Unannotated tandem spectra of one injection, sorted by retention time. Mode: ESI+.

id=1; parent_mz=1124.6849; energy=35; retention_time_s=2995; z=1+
(863.600,1)
(864.552,2)
(898.538,1)
(899.534,1)
(949.584,1)
(994.562,3)
(995.584,7)
(1037.963,2)
(1038.835,4)
(1062.755,2)
(1065.667,41)
(1066.609,100)
(1067.568,2)
(1095.669,2)
(1096.743,3)
(1105.857,13)
(1106.669,24)

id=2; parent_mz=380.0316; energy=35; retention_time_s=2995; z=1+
(311.961,100)

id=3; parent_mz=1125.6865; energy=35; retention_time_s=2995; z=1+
(864.552,2)
(899.692,1)
(949.691,1)
(994.672,1)
(995.639,6)
(996.609,3)
(1038.772,3)
(1039.684,2)
(1062.797,1)
(1066.629,100)
(1067.624,48)
(1096.667,3)
(1097.713,2)
(1106.629,24)
(1107.626,13)

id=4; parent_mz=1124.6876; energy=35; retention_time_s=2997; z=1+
(863.553,1)
(864.596,1)
(898.426,1)
(949.574,2)
(994.654,3)
(995.615,7)
(1037.567,2)
(1038.602,4)
(1062.633,2)
(1065.668,34)
(1066.618,100)
(1067.544,2)
(1096.546,3)
(1105.799,9)
(1106.626,20)

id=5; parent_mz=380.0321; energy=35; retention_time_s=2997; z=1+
(311.927,100)

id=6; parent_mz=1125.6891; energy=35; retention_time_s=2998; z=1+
(864.586,1)
(865.508,2)
(899.654,2)
(900.610,2)
(949.659,1)
(994.828,1)
(995.549,4)
(996.591,8)
(1038.724,2)
(1039.594,4)
(1062.870,1)
(1063.781,2)
(1065.915,6)
(1066.806,77)
(1067.678,100)
(1068.640,1)
(1079.448,1)
(1096.670,3)
(1097.723,6)
(1106.676,14)
(1107.666,30)

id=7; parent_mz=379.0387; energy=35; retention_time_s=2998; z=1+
(310.107,39)
(311.021,100)

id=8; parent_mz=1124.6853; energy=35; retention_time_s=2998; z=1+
(863.389,2)
(864.493,3)
(882.276,1)
(898.538,1)
(899.593,1)
(949.616,2)
(994.571,4)
(995.547,9)
(1037.751,2)
(1038.648,4)
(1062.718,2)
(1065.664,51)
(1066.614,100)
(1067.581,4)
(1078.631,1)
(1095.625,2)
(1096.607,4)
(1105.743,12)
(1106.653,24)

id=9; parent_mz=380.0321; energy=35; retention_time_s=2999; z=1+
(311.933,100)

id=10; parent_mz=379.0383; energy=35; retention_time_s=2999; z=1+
(310.069,35)
(311.034,100)

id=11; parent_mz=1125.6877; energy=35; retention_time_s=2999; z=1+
(864.520,2)
(865.459,2)
(899.503,2)
(900.507,1)
(949.435,1)
(950.668,1)
(995.630,8)
(996.700,5)
(1038.702,4)
(1039.712,3)
(1062.719,1)
(1063.722,1)
(1066.071,18)
(1066.773,100)
(1067.655,81)
(1068.686,1)
(1096.560,3)
(1097.640,3)
(1106.612,25)
(1107.658,23)

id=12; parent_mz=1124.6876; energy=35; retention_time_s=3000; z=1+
(863.545,2)
(864.636,2)
(899.670,2)
(949.633,1)
(994.641,5)
(995.682,6)
(1037.611,2)
(1038.680,3)
(1062.715,2)
(1065.651,59)
(1066.614,100)
(1067.700,2)
(1095.635,3)
(1096.781,3)
(1105.685,14)
(1106.662,23)

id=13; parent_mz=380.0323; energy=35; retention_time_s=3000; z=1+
(311.972,100)

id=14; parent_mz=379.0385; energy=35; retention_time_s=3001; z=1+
(309.992,33)
(310.971,100)

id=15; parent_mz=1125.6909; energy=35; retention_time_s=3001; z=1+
(864.494,2)
(865.593,2)
(899.540,2)
(900.658,1)
(950.584,2)
(995.469,5)
(996.535,8)
(1038.652,3)
(1039.699,4)
(1062.495,1)
(1063.628,2)
(1065.955,10)
(1066.794,86)
(1067.688,100)
(1068.643,2)
(1096.607,2)
(1097.643,5)
(1106.646,15)
(1107.660,32)

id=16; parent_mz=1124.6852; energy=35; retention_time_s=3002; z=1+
(863.516,2)
(864.474,2)
(898.669,2)
(899.539,1)
(949.572,1)
(994.516,4)
(995.553,7)
(1037.627,2)
(1038.630,4)
(1062.802,2)
(1065.660,70)
(1066.623,100)
(1067.616,2)
(1095.540,2)
(1096.633,4)
(1105.652,17)
(1106.589,25)

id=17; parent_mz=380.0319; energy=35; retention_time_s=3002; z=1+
(311.929,100)

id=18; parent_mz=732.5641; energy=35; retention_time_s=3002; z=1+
(238.175,1)
(296.818,1)
(316.168,1)
(505.478,3)
(521.258,1)
(525.442,2)
(534.452,1)
(552.450,6)
(570.338,100)
(575.472,11)
(589.497,2)
(593.183,3)
(611.067,6)
(612.475,1)
(620.342,32)
(699.775,1)
(714.587,8)
(715.310,2)

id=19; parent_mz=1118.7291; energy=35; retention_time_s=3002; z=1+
(540.361,28)
(593.610,23)
(609.279,27)
(693.905,55)
(763.665,60)
(833.627,22)
(853.226,20)
(874.407,28)
(877.638,31)
(878.987,29)
(880.392,23)
(910.713,23)
(947.692,24)
(958.433,19)
(962.726,27)
(985.422,20)
(1008.640,57)
(1013.698,20)
(1024.086,23)
(1075.363,69)
(1090.753,72)
(1091.640,100)

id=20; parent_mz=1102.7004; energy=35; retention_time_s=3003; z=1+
(339.195,6)
(485.333,25)
(486.280,18)
(598.532,3)
(607.369,12)
(608.381,5)
(647.287,29)
(648.345,22)
(665.312,100)
(666.351,69)
(874.611,4)
(891.402,7)
(892.388,12)
(893.423,6)
(971.553,8)
(989.562,9)
(1043.591,8)
(1044.502,19)
(1073.442,4)
(1074.433,5)
(1083.570,12)
(1084.585,37)

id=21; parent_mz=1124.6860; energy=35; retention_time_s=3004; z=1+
(863.523,2)
(864.477,1)
(898.681,2)
(899.578,2)
(949.601,2)
(994.593,6)
(995.574,6)
(1037.660,4)
(1038.720,4)
(1061.605,1)
(1062.643,2)
(1065.665,85)
(1066.646,100)
(1067.660,3)
(1095.641,3)
(1096.626,4)
(1105.646,18)
(1106.616,27)

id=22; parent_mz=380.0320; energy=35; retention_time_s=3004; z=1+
(311.986,100)

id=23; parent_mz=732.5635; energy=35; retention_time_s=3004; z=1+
(316.377,1)
(359.408,1)
(476.296,2)
(507.012,2)
(516.880,1)
(534.554,1)
(547.328,3)
(552.407,10)
(565.575,1)
(570.381,100)
(575.581,10)
(589.665,2)
(598.284,5)
(602.458,2)
(603.856,1)
(611.257,2)
(619.703,4)
(620.565,34)
(634.682,3)
(654.711,1)
(696.487,3)
(714.410,3)

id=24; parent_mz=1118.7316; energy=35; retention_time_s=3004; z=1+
(592.249,13)
(654.499,18)
(722.443,12)
(736.539,16)
(763.552,34)
(781.682,12)
(799.774,13)
(833.266,15)
(895.391,25)
(920.672,12)
(930.967,16)
(933.052,22)
(962.648,59)
(980.993,16)
(990.574,20)
(1008.274,42)
(1074.533,17)
(1075.561,17)
(1076.184,12)
(1089.658,47)
(1091.588,100)
(1100.899,11)

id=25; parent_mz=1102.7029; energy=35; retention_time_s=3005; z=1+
(339.244,6)
(485.261,37)
(486.200,28)
(487.194,5)
(504.249,7)
(514.254,5)
(607.393,11)
(608.380,6)
(647.245,32)
(648.300,26)
(665.287,100)
(666.239,80)
(746.303,6)
(892.334,12)
(893.453,7)
(971.519,8)
(989.468,6)
(1043.371,7)
(1044.477,33)
(1074.479,5)
(1083.667,13)
(1084.687,54)

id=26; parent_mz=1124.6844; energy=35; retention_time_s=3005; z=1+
(863.473,2)
(864.503,2)
(899.549,1)
(994.578,5)
(995.612,7)
(1037.671,1)
(1038.616,4)
(1062.679,2)
(1065.652,49)
(1066.624,100)
(1067.663,2)
(1095.598,2)
(1096.682,4)
(1105.631,11)
(1106.632,26)

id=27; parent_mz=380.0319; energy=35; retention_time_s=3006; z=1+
(311.937,100)

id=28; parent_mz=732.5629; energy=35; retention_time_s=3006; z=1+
(475.393,1)
(547.116,1)
(552.491,9)
(570.387,100)
(575.418,4)
(589.279,1)
(611.441,2)
(620.440,18)
(714.600,3)
(715.385,3)

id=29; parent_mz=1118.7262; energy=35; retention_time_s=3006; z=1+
(477.470,18)
(588.633,11)
(602.476,9)
(694.581,11)
(710.294,11)
(763.519,11)
(795.567,9)
(807.508,11)
(877.470,12)
(902.692,13)
(916.691,9)
(948.640,32)
(962.389,22)
(1004.710,9)
(1008.677,40)
(1019.524,8)
(1057.602,13)
(1073.614,12)
(1075.482,19)
(1089.885,55)
(1090.721,14)
(1091.673,100)

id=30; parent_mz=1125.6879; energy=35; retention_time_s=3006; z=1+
(864.514,2)
(865.417,1)
(899.591,2)
(949.554,2)
(994.854,2)
(995.645,7)
(996.624,6)
(1038.051,1)
(1038.784,3)
(1039.680,3)
(1062.759,1)
(1066.057,17)
(1066.720,100)
(1067.626,80)
(1096.631,3)
(1097.641,3)
(1106.634,26)
(1107.621,20)

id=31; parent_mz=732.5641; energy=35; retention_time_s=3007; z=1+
(475.987,2)
(534.544,2)
(552.530,11)
(570.381,100)
(572.997,1)
(575.513,6)
(619.220,1)
(620.511,15)
(659.186,1)
(700.676,1)
(714.635,3)

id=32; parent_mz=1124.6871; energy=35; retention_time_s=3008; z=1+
(863.482,2)
(864.581,2)
(881.494,1)
(898.583,1)
(899.618,1)
(994.586,5)
(995.615,7)
(1037.583,2)
(1038.579,4)
(1062.782,2)
(1065.653,60)
(1066.599,100)
(1067.573,3)
(1095.652,2)
(1096.677,3)
(1105.627,13)
(1106.608,23)

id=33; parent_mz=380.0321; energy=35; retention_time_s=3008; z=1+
(311.917,100)

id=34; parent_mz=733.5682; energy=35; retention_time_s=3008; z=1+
(253.302,2)
(366.316,3)
(452.840,5)
(477.452,3)
(485.203,2)
(506.404,2)
(535.675,3)
(553.489,9)
(570.278,15)
(571.468,66)
(576.308,4)
(590.521,3)
(599.405,15)
(612.319,2)
(619.427,2)
(621.375,100)
(635.076,3)
(659.914,3)
(673.867,2)
(705.602,3)
(715.330,10)
(716.310,9)

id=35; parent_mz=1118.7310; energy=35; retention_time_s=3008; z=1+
(559.716,18)
(568.686,9)
(654.472,14)
(680.285,12)
(735.903,14)
(749.377,17)
(751.640,11)
(797.741,10)
(877.145,12)
(877.804,12)
(930.260,16)
(962.786,76)
(964.573,13)
(988.753,13)
(992.477,12)
(1000.310,10)
(1008.641,16)
(1061.670,13)
(1075.609,35)
(1087.834,11)
(1089.374,46)
(1091.589,100)

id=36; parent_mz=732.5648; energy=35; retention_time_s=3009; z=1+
(534.402,1)
(552.446,8)
(570.393,100)
(574.882,1)
(575.583,4)
(611.210,1)
(619.719,2)
(620.509,12)
(714.374,2)
(715.060,3)

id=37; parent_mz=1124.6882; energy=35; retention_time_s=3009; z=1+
(863.460,2)
(864.501,3)
(898.627,2)
(899.660,2)
(949.658,1)
(994.558,5)
(995.575,8)
(1037.665,2)
(1038.684,4)
(1062.791,2)
(1065.795,75)
(1066.672,100)
(1067.658,2)
(1095.636,2)
(1096.711,5)
(1105.656,14)
(1106.635,30)

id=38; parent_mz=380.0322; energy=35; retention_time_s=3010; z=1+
(311.950,100)

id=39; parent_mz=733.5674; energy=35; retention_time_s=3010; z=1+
(309.231,2)
(319.389,3)
(407.321,2)
(429.206,1)
(434.942,2)
(451.368,2)
(453.369,3)
(463.544,2)
(547.097,2)
(553.374,7)
(570.249,15)
(571.445,99)
(576.438,4)
(599.577,11)
(621.392,100)
(622.075,2)
(635.235,4)
(683.926,2)
(697.497,1)
(706.384,4)
(715.477,9)
(716.447,1)

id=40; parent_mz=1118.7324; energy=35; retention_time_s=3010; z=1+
(491.343,8)
(507.583,7)
(534.969,8)
(563.549,9)
(586.392,7)
(588.447,14)
(763.274,9)
(765.563,17)
(828.022,10)
(866.685,9)
(876.594,17)
(894.436,15)
(895.234,18)
(896.710,14)
(921.269,9)
(962.773,67)
(1007.905,11)
(1028.708,20)
(1075.649,8)
(1086.904,14)
(1089.507,15)
(1091.606,100)

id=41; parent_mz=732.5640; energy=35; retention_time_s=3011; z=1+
(552.518,12)
(570.328,100)
(575.303,3)
(602.141,1)
(619.451,2)
(620.499,9)
(658.721,1)
(714.382,4)

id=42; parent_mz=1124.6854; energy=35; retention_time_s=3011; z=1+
(863.549,2)
(864.651,2)
(882.431,1)
(899.489,1)
(949.632,2)
(994.613,3)
(995.625,7)
(1037.614,1)
(1038.583,4)
(1062.665,2)
(1065.730,48)
(1066.638,100)
(1067.647,3)
(1095.590,1)
(1096.629,4)
(1105.765,9)
(1106.667,27)
(1107.753,1)

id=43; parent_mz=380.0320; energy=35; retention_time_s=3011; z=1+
(311.904,100)

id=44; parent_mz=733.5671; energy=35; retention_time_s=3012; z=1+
(262.195,2)
(377.245,2)
(452.119,3)
(453.308,1)
(535.428,4)
(547.926,2)
(552.815,6)
(553.729,2)
(570.815,37)
(571.428,53)
(576.122,4)
(584.636,1)
(599.468,11)
(611.285,1)
(621.387,100)
(623.465,1)
(647.114,2)
(715.458,5)
(716.344,5)

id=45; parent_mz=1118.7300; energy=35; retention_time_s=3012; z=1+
(615.170,14)
(692.769,18)
(693.519,14)
(828.508,31)
(833.552,15)
(863.562,14)
(877.653,20)
(898.465,15)
(899.539,12)
(934.702,20)
(962.408,38)
(980.884,20)
(989.140,18)
(990.298,21)
(1008.488,100)
(1034.654,11)
(1062.475,22)
(1075.666,43)
(1090.108,19)
(1091.642,92)
(1100.737,21)
(1101.682,21)

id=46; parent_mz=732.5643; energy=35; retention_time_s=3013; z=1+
(534.303,1)
(552.442,9)
(570.406,100)
(575.434,4)
(619.464,2)
(620.429,6)
(714.413,2)

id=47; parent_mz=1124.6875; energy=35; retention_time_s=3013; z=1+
(863.602,2)
(864.701,1)
(881.501,1)
(898.597,1)
(899.533,1)
(948.601,1)
(949.618,1)
(994.532,6)
(995.718,6)
(1037.615,3)
(1038.637,3)
(1061.697,1)
(1062.703,1)
(1065.623,87)
(1066.600,100)
(1067.627,2)
(1095.570,3)
(1096.682,4)
(1105.680,18)
(1106.680,24)

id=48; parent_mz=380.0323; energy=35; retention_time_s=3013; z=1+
(311.978,100)

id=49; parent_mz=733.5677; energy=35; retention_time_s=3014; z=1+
(290.178,2)
(299.313,2)
(441.408,3)
(451.194,1)
(453.149,1)
(468.039,2)
(496.364,1)
(553.535,16)
(570.300,21)
(571.400,88)
(576.370,3)
(589.224,3)
(593.677,3)
(599.479,3)
(611.950,2)
(619.334,4)
(621.313,100)
(623.205,4)
(639.476,2)
(674.682,1)
(715.338,8)
(716.469,1)

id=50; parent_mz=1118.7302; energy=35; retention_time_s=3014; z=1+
(763.689,10)
(782.754,12)
(828.697,9)
(833.681,16)
(859.398,10)
(863.100,10)
(877.531,16)
(910.122,9)
(915.512,10)
(941.309,13)
(955.534,8)
(961.032,17)
(962.764,24)
(994.518,8)
(1000.897,11)
(1034.793,10)
(1047.634,8)
(1074.641,18)
(1075.685,40)
(1090.378,19)
(1091.645,100)
(1101.816,12)

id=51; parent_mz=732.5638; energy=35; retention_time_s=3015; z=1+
(552.448,8)
(570.334,100)
(575.535,1)
(619.527,5)
(620.424,4)
(714.555,2)

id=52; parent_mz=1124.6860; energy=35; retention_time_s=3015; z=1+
(863.440,3)
(864.459,2)
(898.625,2)
(899.643,1)
(948.694,1)
(994.599,6)
(995.574,7)
(1037.686,3)
(1038.652,4)
(1061.758,1)
(1062.711,1)
(1065.680,89)
(1066.648,100)
(1067.635,2)
(1095.643,3)
(1096.664,4)
(1105.664,21)
(1106.633,27)

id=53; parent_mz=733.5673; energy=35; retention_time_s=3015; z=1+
(343.339,2)
(379.110,2)
(405.193,2)
(453.194,3)
(517.440,2)
(535.043,4)
(552.619,3)
(553.580,12)
(570.667,36)
(571.386,74)
(572.084,2)
(576.823,6)
(599.411,9)
(612.292,2)
(620.162,3)
(621.422,100)
(645.391,2)
(690.304,3)
(701.457,2)
(702.431,1)
(715.325,11)
(716.051,2)

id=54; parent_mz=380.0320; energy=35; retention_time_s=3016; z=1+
(311.923,100)

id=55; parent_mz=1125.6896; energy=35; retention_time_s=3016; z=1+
(864.537,1)
(865.529,2)
(900.602,1)
(949.606,1)
(950.591,1)
(995.502,5)
(996.666,9)
(1038.851,2)
(1039.676,4)
(1063.583,2)
(1066.115,14)
(1066.885,60)
(1067.679,100)
(1068.526,2)
(1096.712,1)
(1097.683,5)
(1106.538,11)
(1107.618,30)

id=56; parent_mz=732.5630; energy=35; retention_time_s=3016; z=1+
(534.386,2)
(552.482,8)
(570.350,100)
(575.388,2)
(619.605,4)
(620.587,4)
(714.488,2)

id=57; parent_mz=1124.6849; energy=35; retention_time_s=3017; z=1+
(863.525,3)
(864.416,2)
(898.613,2)
(899.570,1)
(949.542,2)
(994.531,7)
(995.613,6)
(1037.637,3)
(1038.605,3)
(1061.642,1)
(1062.803,2)
(1065.681,96)
(1066.623,100)
(1067.575,2)
(1095.665,4)
(1096.638,4)
(1105.713,23)
(1106.631,25)

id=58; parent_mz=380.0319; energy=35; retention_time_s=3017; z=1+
(311.924,100)

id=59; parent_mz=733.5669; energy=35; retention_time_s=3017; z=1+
(379.412,3)
(449.311,4)
(451.455,2)
(469.542,2)
(489.111,2)
(494.292,2)
(521.568,2)
(553.394,12)
(570.340,38)
(571.373,100)
(576.551,4)
(585.625,2)
(599.630,4)
(604.515,2)
(615.793,2)
(621.409,91)
(633.771,2)
(672.621,2)
(683.592,2)
(687.689,2)
(702.429,2)
(715.676,9)

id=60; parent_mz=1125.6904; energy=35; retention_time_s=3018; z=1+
(864.535,1)
(865.452,2)
(882.655,1)
(899.682,1)
(995.597,7)
(996.629,7)
(1038.612,3)
(1039.659,4)
(1062.603,1)
(1063.727,1)
(1066.596,68)
(1067.638,100)
(1068.540,2)
(1096.503,1)
(1097.708,4)
(1106.598,15)
(1107.620,29)

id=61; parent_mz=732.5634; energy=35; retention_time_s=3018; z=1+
(552.532,9)
(570.346,100)
(575.590,2)
(619.446,2)
(620.429,5)
(714.406,1)

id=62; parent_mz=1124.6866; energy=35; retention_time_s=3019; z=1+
(863.491,2)
(864.490,2)
(898.539,1)
(994.582,4)
(995.604,7)
(1037.771,2)
(1038.613,3)
(1062.651,1)
(1065.621,56)
(1066.602,100)
(1067.590,2)
(1095.558,2)
(1096.576,4)
(1105.642,13)
(1106.696,26)

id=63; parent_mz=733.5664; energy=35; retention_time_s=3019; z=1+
(213.002,1)
(455.146,3)
(483.367,2)
(521.445,2)
(548.379,2)
(552.400,3)
(553.574,10)
(570.419,26)
(571.392,100)
(576.452,4)
(577.633,2)
(591.130,2)
(599.461,10)
(609.459,2)
(612.054,2)
(621.447,82)
(623.423,2)
(635.364,2)
(636.770,2)
(679.562,2)
(705.237,2)
(715.409,11)

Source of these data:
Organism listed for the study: Brassica oleracea var. capitata
Acquired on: LTQ-FT (Thermo Fisher Scientific)
Run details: tissue: leaf; organism: Brassica oleracea var. capitata; cultivar: K7-705
Dataset: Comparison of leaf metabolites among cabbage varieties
